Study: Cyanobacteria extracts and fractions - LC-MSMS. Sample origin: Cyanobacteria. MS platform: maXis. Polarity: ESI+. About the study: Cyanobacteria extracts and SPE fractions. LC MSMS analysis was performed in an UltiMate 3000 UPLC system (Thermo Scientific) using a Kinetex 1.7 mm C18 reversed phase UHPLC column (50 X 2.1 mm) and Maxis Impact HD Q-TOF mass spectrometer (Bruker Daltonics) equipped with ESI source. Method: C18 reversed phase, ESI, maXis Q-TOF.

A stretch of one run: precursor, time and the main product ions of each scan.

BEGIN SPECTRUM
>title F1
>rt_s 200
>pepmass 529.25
m/z (Th)	INTENSITY
529.25	100
520.74	10
520.24	11
507.73	6
507.23	9
498.73	3
498.23	4
477.20	2
471.21	7
470.70	7
449.19	3
448.70	8
391.17	3
382.16	4
368.17	5
346.65	3
346.15	4
317.14	3
309.12	5
308.12	22
295.13	3
294.63	3
286.12	4
272.61	5
168.08	3
151.07	3
150.07	32
140.08	3
END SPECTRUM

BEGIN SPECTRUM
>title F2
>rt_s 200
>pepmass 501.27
m/z (Th)	INTENSITY
469.26	7
468.26	13
410.23	14
398.73	9
390.22	35
389.72	59
366.20	12
363.70	9
352.18	15
334.16	39
328.19	10
298.16	20
295.15	21
269.13	9
254.13	15
243.10	8
226.14	16
220.12	17
215.10	23
185.07	9
171.08	8
170.07	33
169.08	8
168.08	53
151.07	15
150.07	100
140.08	94
70.03	13
END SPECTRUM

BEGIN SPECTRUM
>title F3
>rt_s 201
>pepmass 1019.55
m/z (Th)	INTENSITY
1003.55	9
1002.55	24
1001.54	43
984.54	8
983.53	15
734.40	10
733.40	18
715.38	9
533.27	11
466.27	27
465.27	97
447.25	12
421.19	27
420.19	100
356.19	6
353.18	18
352.18	94
335.17	18
334.17	88
308.15	8
295.15	10
269.14	6
244.10	6
243.10	39
215.10	14
168.08	32
150.07	20
140.08	16
END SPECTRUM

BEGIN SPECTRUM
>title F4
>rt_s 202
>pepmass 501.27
m/z (Th)	INTENSITY
499.24	7
498.74	19
498.24	21
468.26	10
410.23	9
390.22	18
389.72	35
366.21	15
352.18	15
334.17	33
328.19	10
308.15	7
298.16	15
295.15	14
274.13	13
254.14	11
243.10	8
226.14	15
220.11	11
215.10	19
185.07	10
170.08	26
169.08	8
168.08	47
151.07	11
150.07	100
140.08	88
70.03	12
END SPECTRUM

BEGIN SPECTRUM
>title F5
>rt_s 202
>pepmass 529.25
m/z (Th)	INTENSITY
529.25	100
521.25	3
520.74	10
520.24	12
507.74	6
507.23	11
498.73	3
498.23	5
471.21	3
470.71	7
461.70	3
449.19	5
448.69	7
391.17	5
382.16	4
368.67	3
368.16	7
346.15	6
317.14	4
309.12	6
308.12	27
295.13	3
294.63	7
272.61	4
168.08	3
151.07	4
150.07	40
140.08	3
END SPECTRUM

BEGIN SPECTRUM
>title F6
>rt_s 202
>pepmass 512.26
m/z (Th)	INTENSITY
512.28	8
468.26	11
465.26	8
410.23	9
398.73	8
390.22	19
389.72	51
366.21	13
363.70	8
352.18	18
335.17	10
334.17	38
328.19	14
298.16	20
295.15	13
254.14	16
243.10	10
226.14	16
220.12	12
215.10	23
185.07	8
174.11	8
170.08	30
168.08	52
151.07	9
150.07	97
140.08	100
70.03	11
END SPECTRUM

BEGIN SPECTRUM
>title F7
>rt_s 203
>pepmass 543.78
m/z (Th)	INTENSITY
441.74	10
441.24	12
425.23	17
409.20	19
392.19	15
391.19	78
384.20	17
362.19	10
361.69	17
326.16	14
321.14	10
308.15	22
308.12	13
298.15	13
295.15	15
268.12	12
250.10	24
243.10	14
225.11	21
215.12	32
215.10	39
197.11	28
170.08	49
167.06	13
151.07	13
150.07	100
142.06	65
114.06	39
END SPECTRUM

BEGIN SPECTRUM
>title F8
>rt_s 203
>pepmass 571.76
m/z (Th)	INTENSITY
571.76	26
503.19	3
494.21	3
493.72	3
493.21	20
492.71	64
492.21	100
483.70	5
483.20	10
443.17	3
442.67	4
434.17	6
433.67	13
380.65	5
331.63	3
331.13	6
308.12	12
271.59	4
257.59	4
150.07	28
END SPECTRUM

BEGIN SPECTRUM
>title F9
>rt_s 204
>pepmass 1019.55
m/z (Th)	INTENSITY
1002.54	26
1001.54	40
984.54	9
983.54	13
733.39	16
715.38	10
533.27	7
488.25	7
483.28	10
466.27	22
465.27	85
447.26	13
421.19	30
420.19	100
356.19	9
353.18	14
352.18	77
335.17	19
334.17	92
311.16	8
308.15	10
295.15	7
244.10	7
243.10	38
215.10	13
168.08	26
150.07	20
140.08	13
END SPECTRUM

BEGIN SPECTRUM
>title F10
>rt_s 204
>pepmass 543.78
m/z (Th)	INTENSITY
508.27	11
441.24	9
425.23	17
409.20	20
406.21	10
391.19	64
384.20	18
361.69	10
326.15	11
321.15	13
308.15	25
295.15	13
268.12	11
250.10	23
243.10	9
242.14	10
225.11	22
220.11	9
215.12	31
215.10	32
197.11	18
170.08	44
167.06	12
158.07	11
150.07	100
142.06	60
120.05	14
114.07	37
END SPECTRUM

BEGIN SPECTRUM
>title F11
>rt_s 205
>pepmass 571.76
m/z (Th)	INTENSITY
571.76	23
494.20	3
493.71	4
493.21	13
492.71	50
492.21	100
483.70	6
483.20	11
442.67	5
434.67	4
434.17	11
433.67	17
412.67	3
393.14	3
380.64	5
380.15	3
345.12	3
331.63	3
331.13	8
308.12	15
257.59	4
150.07	25
END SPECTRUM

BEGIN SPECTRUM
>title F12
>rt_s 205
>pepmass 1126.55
m/z (Th)	INTENSITY
1126.55	100
1042.55	2
969.47	5
968.46	8
967.46	13
702.73	2
572.26	2
END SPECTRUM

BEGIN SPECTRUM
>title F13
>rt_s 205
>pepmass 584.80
m/z (Th)	INTENSITY
559.32	5
558.02	8
556.28	9
519.28	6
492.28	8
464.76	8
464.26	13
451.25	6
436.24	12
429.24	8
415.24	5
408.24	8
372.20	6
371.71	8
352.18	10
334.16	36
333.17	6
295.16	10
251.13	12
241.14	9
223.13	11
186.09	15
169.09	6
168.08	88
150.07	60
141.09	9
140.08	100
70.03	8
END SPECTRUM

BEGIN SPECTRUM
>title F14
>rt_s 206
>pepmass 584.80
m/z (Th)	INTENSITY
556.27	6
492.28	9
464.25	8
450.26	6
447.26	6
437.24	5
436.24	17
429.74	6
429.24	11
415.23	6
372.21	10
371.70	10
357.70	9
352.18	6
335.17	6
334.17	37
274.13	6
251.13	10
243.06	8
223.13	6
186.09	10
169.09	11
168.08	75
151.07	6
150.07	36
141.09	10
140.08	100
106.04	7
END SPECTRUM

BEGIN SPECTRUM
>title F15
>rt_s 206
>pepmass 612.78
m/z (Th)	INTENSITY
612.78	19
584.29	6
583.79	11
581.79	5
581.28	9
580.78	15
521.22	8
520.73	19
520.22	31
491.23	4
490.22	3
489.73	4
489.23	19
488.73	57
488.22	100
479.22	5
150.07	8
END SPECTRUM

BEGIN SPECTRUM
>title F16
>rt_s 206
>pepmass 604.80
m/z (Th)	INTENSITY
581.80	8
564.79	23
564.29	52
563.79	73
550.30	16
549.79	32
546.25	9
503.74	7
503.23	7
475.75	13
475.25	20
471.74	16
471.23	25
461.25	7
436.24	9
383.20	7
382.69	8
334.17	7
333.17	8
243.07	10
223.13	7
208.08	16
186.09	10
168.08	61
150.07	22
141.09	14
140.08	100
70.03	16
END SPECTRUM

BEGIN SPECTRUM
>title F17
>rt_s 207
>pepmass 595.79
m/z (Th)	INTENSITY
575.32	6
556.28	10
492.28	10
465.26	6
464.76	7
464.26	20
450.26	9
447.25	12
436.24	23
429.23	11
408.24	6
372.20	7
371.70	12
335.17	9
334.17	40
296.15	8
295.15	11
251.12	7
243.07	10
223.13	6
186.09	11
169.08	10
168.08	92
150.07	46
141.09	11
140.08	100
106.04	8
70.03	11
END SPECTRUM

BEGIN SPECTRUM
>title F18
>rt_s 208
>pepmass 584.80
m/z (Th)	INTENSITY
556.27	6
492.28	11
474.27	8
464.76	9
464.26	8
450.76	6
447.25	7
436.24	19
429.74	6
429.23	11
372.20	6
371.70	12
335.17	8
334.17	35
296.15	8
295.15	7
251.12	9
243.06	9
223.13	14
186.10	6
168.08	95
156.08	8
151.07	5
150.07	35
141.09	6
140.08	100
106.04	11
70.03	11
END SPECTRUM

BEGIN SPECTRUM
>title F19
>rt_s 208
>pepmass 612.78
m/z (Th)	INTENSITY
612.78	19
584.29	5
583.79	10
581.28	10
580.78	9
521.22	7
520.73	19
520.23	32
489.73	3
489.23	15
488.73	60
488.22	100
479.72	3
479.22	7
438.69	3
376.14	4
150.07	9
END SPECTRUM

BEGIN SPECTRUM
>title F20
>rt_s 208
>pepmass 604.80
m/z (Th)	INTENSITY
597.31	9
595.79	10
564.80	20
564.29	51
563.79	86
560.77	8
550.30	15
549.79	28
480.24	11
475.25	34
471.75	15
471.24	31
457.74	8
457.24	11
411.72	9
383.20	8
382.69	11
334.17	12
251.12	9
243.07	9
208.07	13
186.09	11
169.08	11
168.08	72
150.07	28
141.09	9
140.08	100
70.03	18
END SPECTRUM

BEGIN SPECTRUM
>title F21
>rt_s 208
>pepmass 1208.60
m/z (Th)	INTENSITY
1208.60	100
1147.62	4
1146.61	13
1145.60	29
1144.60	41
1026.50	3
1024.50	3
1023.50	4
960.49	5
959.48	11
654.02	2
339.19	2
END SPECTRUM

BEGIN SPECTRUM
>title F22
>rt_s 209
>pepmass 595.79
m/z (Th)	INTENSITY
559.33	6
556.28	7
496.25	7
492.28	8
465.27	7
464.26	22
450.26	9
447.25	9
436.24	18
429.24	13
372.21	7
371.70	6
352.17	8
335.17	9
334.17	37
296.15	9
295.16	9
251.13	10
243.07	11
223.13	9
186.09	11
168.08	77
151.07	7
150.07	42
141.09	6
140.08	100
106.04	7
70.03	10
END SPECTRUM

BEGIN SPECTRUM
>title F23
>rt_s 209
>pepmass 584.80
m/z (Th)	INTENSITY
575.32	13
560.32	8
558.00	8
556.28	8
538.80	8
492.27	12
465.26	11
464.76	12
464.26	14
450.26	16
447.26	18
436.24	9
429.73	12
415.24	7
392.22	9
371.70	19
334.16	40
295.15	13
251.13	11
187.09	8
186.09	9
179.06	7
168.08	100
156.08	9
150.07	47
141.09	9
140.08	69
70.03	19
END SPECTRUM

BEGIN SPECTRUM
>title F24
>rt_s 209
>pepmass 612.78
m/z (Th)	INTENSITY
612.78	20
584.81	3
583.79	11
581.80	3
581.28	9
580.78	9
522.23	5
521.22	7
520.72	25
520.23	36
489.73	9
489.23	19
488.72	66
488.22	100
480.22	4
479.23	10
439.19	5
332.14	3
208.08	4
150.07	10
END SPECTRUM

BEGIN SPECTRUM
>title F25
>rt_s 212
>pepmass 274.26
m/z (Th)	INTENSITY
274.26	100
256.25	20
232.91	4
230.94	3
230.24	3
212.22	3
194.91	3
186.90	3
176.92	4
176.88	3
174.88	3
173.07	3
170.94	3
160.90	2
158.91	6
156.87	2
143.06	3
140.89	4
106.06	10
102.06	5
99.96	4
88.05	8
84.93	5
82.99	2
70.03	4
END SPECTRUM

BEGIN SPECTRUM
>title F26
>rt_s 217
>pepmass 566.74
m/z (Th)	INTENSITY
425.24	28
424.24	32
409.20	27
392.19	20
391.19	88
389.22	25
384.21	31
354.05	19
352.04	26
345.20	17
344.70	25
326.16	21
321.14	23
308.15	32
264.16	20
250.10	19
242.13	16
229.98	64
227.99	61
225.11	25
215.12	43
209.11	16
197.11	27
181.11	39
167.06	29
142.06	100
136.09	76
114.06	52
END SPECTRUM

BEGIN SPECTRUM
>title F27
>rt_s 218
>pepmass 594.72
m/z (Th)	INTENSITY
594.72	34
516.17	17
515.67	50
515.17	100
514.67	47
514.17	83
506.17	9
505.67	6
505.17	6
503.19	5
465.64	7
464.64	6
457.13	6
456.63	11
456.14	5
455.63	7
354.04	11
352.04	10
337.64	5
337.14	12
328.13	9
314.13	7
280.10	5
271.59	5
271.09	5
257.59	5
229.98	14
227.99	16
END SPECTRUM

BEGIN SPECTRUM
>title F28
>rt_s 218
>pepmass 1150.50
m/z (Th)	INTENSITY
1133.49	22
1132.48	36
1131.49	20
1130.49	27
551.29	15
550.28	34
549.15	14
547.15	12
467.12	19
466.11	100
465.11	20
464.11	91
409.20	16
392.19	9
391.19	35
385.21	9
384.21	42
373.07	8
308.15	10
292.15	9
229.98	20
227.99	15
225.11	8
215.12	29
209.11	53
197.11	7
181.11	33
153.12	10
END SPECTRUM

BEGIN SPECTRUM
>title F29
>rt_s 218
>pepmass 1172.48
m/z (Th)	INTENSITY
1172.48	100
1170.48	100
1015.38	4
1014.37	3
1013.38	19
1012.38	10
1011.39	14
644.01	3
END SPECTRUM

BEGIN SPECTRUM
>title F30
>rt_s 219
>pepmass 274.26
m/z (Th)	INTENSITY
274.26	100
274.21	2
257.25	9
256.25	14
230.94	4
230.23	8
170.04	2
158.90	4
148.99	2
140.89	4
132.90	4
130.98	2
106.06	6
102.06	5
98.96	5
89.05	3
88.05	10
84.93	4
70.03	3
END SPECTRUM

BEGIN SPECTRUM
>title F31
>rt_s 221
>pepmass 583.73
m/z (Th)	INTENSITY
441.23	21
427.24	14
425.23	18
409.20	28
392.19	27
391.19	100
388.03	17
384.21	18
362.19	15
361.69	36
326.14	15
308.15	23
298.15	15
268.11	12
250.11	22
243.10	24
229.98	56
227.99	50
225.11	20
215.12	47
215.10	44
197.11	36
170.08	68
167.06	18
158.08	12
142.06	88
120.05	17
114.07	53
END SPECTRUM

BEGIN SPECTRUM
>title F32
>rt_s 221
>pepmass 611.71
m/z (Th)	INTENSITY
611.71	29
533.67	5
533.17	19
532.67	51
532.16	100
531.67	47
531.17	83
523.66	6
523.16	9
522.66	5
522.16	10
482.63	7
474.12	5
473.62	10
472.62	9
460.63	4
388.03	6
386.03	8
380.65	4
354.13	7
345.13	5
331.13	8
308.15	5
271.59	5
271.09	5
257.59	6
229.98	19
227.99	16
END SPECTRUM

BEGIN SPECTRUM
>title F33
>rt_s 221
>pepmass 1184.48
m/z (Th)	INTENSITY
1168.47	10
1167.47	25
1166.48	42
1165.48	26
1164.47	39
583.14	16
581.14	13
551.29	15
550.29	42
501.10	25
500.10	99
499.10	27
498.10	100
409.20	27
392.19	13
391.19	37
385.21	12
384.21	54
326.14	13
308.15	16
244.10	17
243.10	90
229.98	20
227.99	22
215.12	42
215.10	35
197.11	12
187.10	13
END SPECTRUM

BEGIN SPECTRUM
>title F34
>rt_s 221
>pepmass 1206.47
m/z (Th)	INTENSITY
1206.47	100
1204.46	67
1049.38	2
1048.37	4
1047.37	12
1046.37	7
1045.37	14
END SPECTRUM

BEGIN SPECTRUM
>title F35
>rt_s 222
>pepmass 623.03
m/z (Th)	INTENSITY
623.03	100
558.01	29
541.00	9
540.00	84
478.98	4
477.99	30
475.99	18
457.98	5
455.98	13
415.97	11
413.97	10
393.96	16
373.96	4
353.95	5
351.95	7
331.94	8
291.92	4
290.92	4
289.93	5
END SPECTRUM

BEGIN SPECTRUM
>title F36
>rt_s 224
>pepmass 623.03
m/z (Th)	INTENSITY
623.03	100
558.01	24
541.01	9
540.00	82
477.99	34
475.99	19
457.98	6
455.98	16
415.97	10
413.97	12
393.96	18
353.95	4
351.95	7
331.94	11
291.93	4
289.93	5
287.93	4
269.92	4
END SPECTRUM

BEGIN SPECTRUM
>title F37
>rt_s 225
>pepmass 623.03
m/z (Th)	INTENSITY
623.03	100
558.02	28
541.01	10
540.00	88
477.98	33
475.99	20
457.98	7
455.98	17
415.97	12
413.97	14
393.96	21
353.95	4
351.95	7
331.94	8
289.93	6
END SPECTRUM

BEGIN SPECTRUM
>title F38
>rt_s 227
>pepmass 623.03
m/z (Th)	INTENSITY
623.03	100
558.02	26
541.01	11
540.00	87
477.99	34
475.99	19
457.98	4
455.98	18
415.97	12
413.97	12
393.96	21
351.95	7
331.94	11
290.92	4
289.93	6
END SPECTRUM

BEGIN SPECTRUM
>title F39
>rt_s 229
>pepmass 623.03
m/z (Th)	INTENSITY
623.03	100
558.01	30
541.01	10
540.00	87
477.99	32
475.99	19
457.98	4
455.98	18
415.97	11
413.97	11
393.96	20
373.96	4
353.95	4
351.95	7
331.94	11
289.93	6
END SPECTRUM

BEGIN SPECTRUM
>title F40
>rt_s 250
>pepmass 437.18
m/z (Th)	INTENSITY
437.19	100
409.14	6
398.16	14
391.14	13
371.17	7
355.11	6
353.16	9
316.88	6
303.10	5
214.94	8
END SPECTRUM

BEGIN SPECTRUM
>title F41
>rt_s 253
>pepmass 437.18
m/z (Th)	INTENSITY
437.19	100
414.16	5
409.15	5
391.14	6
357.44	4
353.16	11
352.95	4
303.12	4
277.94	4
224.92	4
END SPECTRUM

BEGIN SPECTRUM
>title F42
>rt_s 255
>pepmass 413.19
m/z (Th)	INTENSITY
413.19	100
343.13	3
176.92	4
159.09	4
148.99	3
135.06	3
119.06	20
104.96	3
103.03	3
END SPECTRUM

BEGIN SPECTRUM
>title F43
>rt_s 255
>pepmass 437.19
m/z (Th)	INTENSITY
437.19	100
417.15	6
409.15	15
407.12	10
395.11	5
391.14	21
355.12	6
353.15	10
303.11	7
END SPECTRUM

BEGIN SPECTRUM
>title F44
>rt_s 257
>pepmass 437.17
m/z (Th)	INTENSITY
437.19	34
432.16	17
430.13	20
414.15	4
412.12	19
411.15	14
410.15	12
409.15	81
408.11	5
407.11	19
394.10	8
392.15	12
391.14	100
389.11	6
374.13	5
373.12	26
371.17	13
371.10	5
356.12	9
355.12	37
353.16	18
339.11	5
337.10	24
335.14	8
317.13	6
246.97	5
220.85	5
145.08	7
END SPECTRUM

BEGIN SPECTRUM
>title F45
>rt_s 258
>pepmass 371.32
m/z (Th)	INTENSITY
297.48	13
276.47	3
270.46	5
270.25	4
269.25	14
268.25	100
END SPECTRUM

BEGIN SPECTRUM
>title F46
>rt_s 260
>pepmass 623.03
m/z (Th)	INTENSITY
623.03	100
558.01	28
541.01	10
540.00	87
478.98	4
477.99	34
475.99	22
457.98	4
455.98	15
415.97	11
413.97	13
393.96	18
353.95	5
351.95	7
331.94	10
329.95	4
289.93	5
269.92	4
END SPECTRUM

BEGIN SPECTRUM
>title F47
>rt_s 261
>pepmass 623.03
m/z (Th)	INTENSITY
623.03	100
558.01	23
541.01	9
540.00	83
478.98	4
477.99	30
475.99	21
457.98	5
455.98	16
415.97	11
413.97	10
393.96	17
351.95	7
331.94	9
329.95	4
291.93	4
289.93	6
287.93	4
269.92	4
125.97	4
END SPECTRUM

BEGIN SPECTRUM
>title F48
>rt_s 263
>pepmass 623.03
m/z (Th)	INTENSITY
623.03	100
559.02	4
558.01	27
541.01	12
540.00	86
478.98	4
477.99	33
475.99	18
457.98	5
455.98	17
415.97	11
413.97	10
393.96	18
351.95	7
331.94	10
329.95	4
290.91	4
289.93	6
END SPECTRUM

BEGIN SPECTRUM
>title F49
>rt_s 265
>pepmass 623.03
m/z (Th)	INTENSITY
623.03	100
558.01	25
541.01	10
540.00	85
478.99	4
477.99	28
475.99	17
457.98	6
455.98	15
415.97	10
413.97	12
393.96	17
353.95	4
351.95	7
331.94	9
291.93	4
289.93	5
END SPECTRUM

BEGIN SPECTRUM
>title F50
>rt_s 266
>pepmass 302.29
m/z (Th)	INTENSITY
302.29	100
285.29	3
284.28	18
258.27	3
240.25	3
234.95	2
173.08	2
161.11	2
150.98	2
106.06	5
105.04	2
91.02	3
88.05	7
END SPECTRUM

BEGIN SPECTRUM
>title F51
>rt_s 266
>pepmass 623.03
m/z (Th)	INTENSITY
623.03	100
558.02	31
541.01	11
540.00	86
478.98	4
477.98	35
475.99	21
457.98	6
455.98	16
415.97	12
413.97	13
395.96	4
393.96	23
373.95	4
353.95	5
351.95	7
333.94	4
331.94	9
291.93	4
290.92	5
289.93	7
269.92	5
END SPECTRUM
